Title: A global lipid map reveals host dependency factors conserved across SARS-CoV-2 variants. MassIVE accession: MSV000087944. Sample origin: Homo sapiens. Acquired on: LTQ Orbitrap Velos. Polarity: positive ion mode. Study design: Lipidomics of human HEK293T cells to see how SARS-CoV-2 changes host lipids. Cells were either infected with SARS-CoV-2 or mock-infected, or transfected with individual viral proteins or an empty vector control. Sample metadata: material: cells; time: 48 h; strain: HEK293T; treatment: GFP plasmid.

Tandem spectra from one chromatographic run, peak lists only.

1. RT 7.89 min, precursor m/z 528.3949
104.1073; 55
109.9114; 5
147.9177; 5
184.0738; 100
213.0285; 5
483.6693; 6
511.3929; 26

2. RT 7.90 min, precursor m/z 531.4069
104.1073; 42
105.1106; 11
184.0740; 100
185.0776; 27
186.0783; 7
512.3939; 9
531.4062; 5

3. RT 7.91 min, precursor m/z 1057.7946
104.1073; 53
184.0739; 71
511.3904; 14
529.4009; 100

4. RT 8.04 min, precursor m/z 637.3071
525.2551; 11
581.1914; 82
581.8513; 100

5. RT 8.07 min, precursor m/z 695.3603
184.0612; 100
185.0693; 7
194.9145; 5
233.1686; 7
235.2507; 6
306.8694; 7
342.1454; 4
367.3341; 8
378.8617; 5
387.2326; 4
433.3546; 13
439.3194; 6
451.2793; 5
459.2837; 9
461.5236; 4
501.1605; 5
506.5243; 21
531.4424; 22
551.4720; 6
563.3414; 10
570.3541; 4
577.3300; 11
599.5719; 13
613.3639; 29
622.1050; 7
634.1592; 9
635.3419; 15
636.5954; 5
650.3885; 9
660.9564; 6
663.5123; 7
665.2824; 15
672.5280; 9
676.9489; 9
677.8816; 16
686.0513; 19

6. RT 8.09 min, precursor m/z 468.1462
120.9922; 4
314.2849; 7
327.2934; 3
346.8207; 4
364.1061; 93
369.3721; 16
387.4374; 9
390.2258; 6
425.4435; 21
449.3581; 100
450.4250; 53
451.4316; 35

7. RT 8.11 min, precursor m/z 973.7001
346.3125; 14
469.3762; 19
487.3023; 100
488.2539; 6

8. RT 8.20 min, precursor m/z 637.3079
147.1173; 3
337.0247; 14
393.0875; 27
469.1191; 7
525.1819; 45
581.2448; 100
637.3077; 9

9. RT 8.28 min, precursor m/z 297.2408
296.2958; 75
296.3202; 1
296.3581; 1
297.2411; 100
297.2988; 20

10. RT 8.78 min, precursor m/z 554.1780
127.0075; 3
210.0181; 3
243.2795; 4
309.2703; 3
313.3802; 8
327.1508; 6
343.3314; 4
345.3011; 6
355.2267; 5
371.1880; 3
413.3133; 5
414.3672; 4
417.2720; 3
421.2383; 6
431.8579; 4
454.3329; 5
461.4110; 5
465.3453; 4
509.1566; 8
510.1041; 8
519.3472; 3
522.6138; 6
534.5212; 6
536.3560; 26
537.4506; 100

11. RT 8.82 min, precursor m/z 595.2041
252.2020; 5
265.3213; 3
299.7214; 5
326.2528; 28
367.3921; 3
374.3445; 7
395.2683; 100
423.3030; 4
457.4983; 5
469.4040; 3
502.1830; 4
510.2710; 4
513.4263; 6
527.1531; 4
531.3069; 4
535.3304; 7
537.3135; 7
558.4694; 3
576.5629; 6
577.5005; 16
578.3881; 6

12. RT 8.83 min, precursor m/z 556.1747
133.0916; 15
153.1786; 10
257.2527; 13
268.2898; 30
300.1074; 14
327.3508; 43
328.3766; 50
354.3440; 20
355.3503; 11
357.3751; 25
371.1287; 10
373.2530; 10
384.2211; 12
399.2811; 11
411.4473; 11
414.4250; 10
423.3728; 10
441.3685; 15
449.1600; 10
455.3638; 39
462.3862; 26
471.2153; 9
485.9572; 23
489.3837; 26
490.1068; 10
495.0974; 26
497.9953; 26
499.3759; 30
510.4473; 10
511.6200; 18
528.6202; 13
537.6541; 87
538.5253; 59
539.4946; 100
547.4578; 51
548.2757; 32

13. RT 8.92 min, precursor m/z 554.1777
125.0658; 6
140.1056; 6
141.1359; 5
170.2041; 3
208.2430; 8
225.0885; 4
268.3286; 14
280.2980; 7
287.3448; 7
296.2993; 7
309.0979; 4
314.2533; 20
316.8058; 4
326.1549; 5
333.3531; 4
355.0814; 3
365.3306; 8
371.1259; 5
403.3813; 4
436.4966; 7
454.3199; 28
469.3093; 10
477.3466; 8
492.7752; 8
494.3323; 25
511.3644; 22
520.3356; 6
523.5261; 8
536.4802; 47
537.5067; 100

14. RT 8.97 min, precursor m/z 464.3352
171.0769; 3
316.3551; 10
377.2013; 100
446.4044; 31
447.3167; 3

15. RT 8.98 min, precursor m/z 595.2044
316.3383; 8
317.0689; 14
338.2200; 8
353.3989; 8
395.3327; 34
407.5000; 16
409.2739; 7
413.7989; 9
419.8183; 19
421.3915; 12
433.1742; 12
435.4495; 10
452.4890; 13
456.0988; 14
457.3163; 23
464.3649; 7
465.1490; 11
470.2137; 14
472.0218; 18
497.4502; 8
505.5120; 7
508.4061; 12
509.5177; 21
510.4297; 8
513.2900; 57
527.3051; 16
534.7386; 13
535.4432; 13
536.7339; 9
537.4511; 100
550.9451; 8
559.3011; 17
562.3463; 11
577.8441; 54
586.0983; 14
590.1771; 12

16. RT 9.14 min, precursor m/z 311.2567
121.0964; 4
143.0284; 4
151.1739; 5
268.3042; 100
282.2927; 33
293.3598; 16

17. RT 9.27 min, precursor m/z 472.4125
102.0680; 4
243.1413; 4
244.0376; 11
283.2865; 4
288.6945; 5
328.3210; 8
337.3565; 3
351.7800; 6
383.1411; 4
387.3008; 6
396.7484; 4
413.7401; 13
414.4694; 54
427.3597; 4
440.7274; 5
454.4675; 44
455.3135; 100

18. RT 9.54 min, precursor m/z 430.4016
297.2965; 6
341.1084; 25
342.0939; 71
343.0493; 10
354.3863; 4
370.4269; 5
372.3111; 100
412.3324; 8
413.4435; 5

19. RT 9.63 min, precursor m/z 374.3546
98.0789; 4
116.0780; 12
134.0774; 16
135.0635; 12
136.0785; 4
298.2982; 9
299.3579; 4
354.3622; 6
355.3658; 28
356.3502; 100
356.9741; 4

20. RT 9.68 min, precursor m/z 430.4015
98.1144; 5
117.0154; 4
123.0845; 6
174.0261; 8
185.2378; 3
190.9909; 3
211.0103; 6
241.2819; 4
247.2379; 10
265.2088; 8
283.3481; 14
289.1072; 4
297.3087; 50
307.2308; 4
311.3130; 48
312.1336; 8
318.8251; 8
341.0506; 35
341.9227; 71
343.0176; 39
345.0580; 9
351.1320; 8
354.3951; 11
359.9527; 6
370.2950; 3
372.3075; 100
373.4110; 5
385.2947; 4
388.2771; 5
394.1433; 7
412.3594; 32
413.3013; 20

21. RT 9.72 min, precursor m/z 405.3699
104.9984; 4
117.1145; 4
120.1078; 3
133.0900; 20
150.9958; 7
195.1761; 100
211.2409; 4
213.2711; 13
214.2284; 4
258.1318; 4
278.9659; 4
287.2773; 8
288.3121; 5
299.3208; 11
303.3315; 10
304.3490; 4
307.2953; 4
317.2292; 5
320.3729; 8
322.1437; 5
323.0835; 17
327.3636; 53
345.2769; 16
363.3745; 4
369.2612; 21
383.4356; 3
385.4045; 3
387.4244; 23
388.3851; 8

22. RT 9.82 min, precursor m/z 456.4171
297.3072; 21
317.3880; 3
357.3624; 6
362.3332; 14
363.0049; 3
371.0880; 5
374.2391; 8
396.2809; 21
398.3586; 100
398.9793; 5
403.3569; 4
420.3269; 4
437.4420; 7
438.4976; 7
439.3389; 11

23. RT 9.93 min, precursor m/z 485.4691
133.0301; 3
165.0425; 15
177.1739; 5
209.1360; 8
213.1864; 33
214.0512; 6
215.1808; 5
285.0504; 6
287.3065; 8
291.3095; 20
295.1156; 5
298.0645; 5
302.1407; 7
304.3481; 5
307.2289; 4
311.1775; 8
312.7238; 8
327.3409; 16
329.2289; 15
334.1920; 3
335.3739; 10
338.3229; 4
359.2786; 100
367.1312; 7
373.2627; 5
375.3467; 4
398.2840; 8
403.0836; 4
410.3163; 3
411.3244; 44
423.4984; 7
425.7750; 11
437.3384; 5
441.1791; 12
467.3544; 30
468.4138; 18

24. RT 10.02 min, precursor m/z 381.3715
124.1043; 63
128.9551; 65
148.9532; 67
224.2766; 66
320.7135; 78
324.0062; 85
350.2594; 78
360.9427; 68
361.2006; 100

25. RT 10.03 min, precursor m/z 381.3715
96.9908; 3
221.2583; 4
241.1526; 3
293.2020; 3
321.2852; 7
323.2624; 4
338.3115; 3
346.3786; 32
363.2698; 49
364.3954; 100

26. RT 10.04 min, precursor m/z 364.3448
253.3052; 7
254.3202; 21
271.3306; 22
272.3264; 100
290.3160; 66
345.3871; 15
346.3571; 56

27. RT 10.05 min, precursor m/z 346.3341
81.0746; 4
97.0681; 6
109.1172; 3
111.0559; 5
112.1266; 3
121.0607; 10
122.1558; 3
135.1568; 8
136.1804; 4
149.1202; 6
172.1735; 4
253.3144; 15
254.2956; 44
270.3296; 4
271.3103; 28
272.2863; 100
290.3129; 14
327.3315; 4
328.3159; 6

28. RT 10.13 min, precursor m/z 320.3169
121.0659; 10
129.0559; 7
151.1890; 4
154.1433; 3
249.2726; 11
264.0427; 23
276.2513; 10
278.3173; 4
284.2353; 12
288.2720; 29
292.2206; 9
302.1411; 10
303.3439; 100

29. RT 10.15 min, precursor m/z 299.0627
108.0429; 6
110.9396; 7
115.1530; 7
144.8356; 7
150.1479; 6
197.8503; 7
268.2646; 100
282.2807; 20

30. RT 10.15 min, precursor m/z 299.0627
268.2690; 19
281.2712; 6
282.3135; 14
283.1028; 100

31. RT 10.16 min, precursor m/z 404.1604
111.0504; 3
131.1726; 9
133.0897; 11
180.1861; 14
210.2106; 18
216.1824; 6
230.1810; 8
235.2364; 15
236.1013; 9
253.2227; 7
258.1690; 8
264.2502; 15
284.1853; 42
285.2788; 21
286.3546; 10
297.2885; 33
299.3164; 3
304.1910; 9
312.3350; 3
313.2274; 8
317.3668; 9
320.2885; 7
321.3344; 3
330.3075; 13
341.3091; 8
342.1610; 4
344.2705; 31
345.3727; 20
346.7375; 9
351.3442; 9
372.2165; 6
376.1902; 4
385.3247; 4
386.3272; 100
387.2803; 19
395.2951; 22

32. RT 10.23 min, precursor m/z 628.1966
206.9823; 13
223.0703; 52
235.1516; 4
311.6793; 7
355.1003; 31
360.2324; 4
371.1055; 100
372.3874; 5
379.2009; 5
389.2236; 7
415.2703; 13
429.3431; 4
439.3754; 8
441.4982; 7
445.2216; 47
459.4207; 6
477.6752; 4
497.1856; 6
524.6716; 5
527.2854; 9
532.3351; 6
538.5430; 4
542.4958; 8
543.7130; 10
546.3273; 8
551.6295; 5
556.3665; 4
561.1534; 8
567.4967; 4
568.4618; 6
569.7214; 24
592.2629; 6
593.2361; 27
609.5259; 11
610.5887; 22
611.5706; 60

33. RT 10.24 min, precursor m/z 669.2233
155.0131; 27
225.1921; 21
295.1488; 15
312.3661; 12
331.3560; 15
338.4114; 19
339.2822; 30
341.3007; 11
353.0778; 23
359.0566; 11
362.0540; 23
382.3292; 22
383.2517; 15
439.3365; 14
455.1224; 15
470.2138; 25
474.3546; 22
482.3298; 21
569.3751; 17
570.3657; 20
571.5636; 20
575.5792; 14
587.3277; 55
592.4027; 43
594.2032; 14
609.7652; 36
610.5013; 89
611.2572; 63
612.1161; 25
623.0806; 12
633.3769; 22
634.6464; 16
639.2241; 45
642.8008; 25
650.3443; 19
651.5213; 100

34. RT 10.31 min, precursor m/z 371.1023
91.0576; 28
114.0920; 5
132.1026; 3
149.0450; 13
151.0429; 4
167.0574; 5
203.1212; 5
267.0004; 6
268.9799; 4
285.0104; 100
299.0623; 9
301.0589; 11
310.3129; 7
355.0710; 55

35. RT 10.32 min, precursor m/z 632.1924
175.1887; 12
262.2976; 14
298.1820; 11
316.3453; 12
317.2089; 11
357.2123; 24
359.1797; 13
370.8065; 23
372.4304; 40
373.1216; 70
374.1981; 34
375.1882; 43
392.1995; 12
404.1201; 22
405.4420; 21
447.3330; 14
449.1281; 17
465.4095; 25
491.3333; 31
510.3746; 18
513.6239; 17
526.5065; 22
528.3369; 13
529.7165; 17
530.3669; 13
549.3362; 19
550.2337; 18
572.5226; 49
573.4287; 25
574.2349; 23
585.5342; 12
587.8913; 18
597.0463; 57
613.5013; 58
614.5645; 100
615.4698; 31

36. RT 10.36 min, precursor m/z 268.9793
91.0427; 4
98.8892; 4
102.1090; 4
104.9927; 4
124.1125; 5
128.9533; 6
131.0609; 4
142.1582; 4
191.1378; 4
268.9777; 100

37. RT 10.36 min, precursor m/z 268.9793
62.9288; 5
97.1045; 46
121.1225; 9
123.0348; 49
127.1487; 36
129.1721; 45
137.1002; 17
143.0794; 30
153.1875; 42
154.1944; 22
163.1978; 3
165.1109; 20
169.2129; 100
181.2026; 85
187.0634; 16
197.2520; 53
208.0916; 8
210.0830; 64
239.1971; 51
250.2271; 46
252.1841; 97

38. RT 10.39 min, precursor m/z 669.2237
195.0690; 22
278.2712; 5
287.3370; 4
311.3831; 22
320.8194; 31
328.3385; 43
338.2983; 12
339.3871; 13
340.2242; 5
342.0833; 13
381.2039; 25
397.0047; 9
419.1476; 43
430.2404; 32
442.3303; 4
461.1069; 5
468.3929; 15
491.6790; 13
498.8062; 28
525.5210; 11
527.5110; 32
530.4111; 12
564.3564; 10
571.6383; 11
578.5002; 5
584.2155; 10
586.2109; 14
587.3547; 91
592.5668; 19
599.1932; 7
608.4172; 100
609.4389; 46
611.3154; 19
650.2209; 70
651.4179; 17

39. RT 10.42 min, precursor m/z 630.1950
190.9378; 5
223.0666; 15
224.1142; 8
225.1064; 10
241.1911; 8
269.1369; 6
305.1469; 10
355.1235; 18
356.0739; 8
357.1281; 33
371.1269; 80
372.2123; 25
373.1014; 100
402.1797; 11
445.1819; 15
446.4379; 12
447.2407; 22
449.2336; 4
472.3959; 4
488.8463; 5
490.4646; 9
510.3368; 54
525.4198; 7
529.0668; 17
542.5424; 5
569.1956; 14
571.4342; 12
572.7001; 9
579.2222; 22
583.5568; 6
587.4011; 8
593.6464; 8
594.5653; 20
595.2615; 21
612.4095; 48
613.1205; 7

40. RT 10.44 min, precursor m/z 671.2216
181.1925; 7
201.1936; 10
292.0585; 13
298.2814; 13
313.1915; 7
345.1031; 7
349.2733; 8
379.4294; 6
382.4177; 9
402.2443; 25
407.2914; 7
415.4818; 9
429.2823; 7
451.2596; 12
489.3603; 8
493.5202; 7
508.6773; 13
510.6185; 9
520.6097; 10
528.5208; 13
555.3049; 7
556.3795; 37
566.7053; 16
573.5298; 24
578.4985; 6
584.0765; 7
584.7339; 9
586.4559; 7
589.2210; 100
611.3634; 17
612.3331; 5
613.4243; 20
623.6422; 5
627.4987; 10
653.6696; 80
663.0306; 7
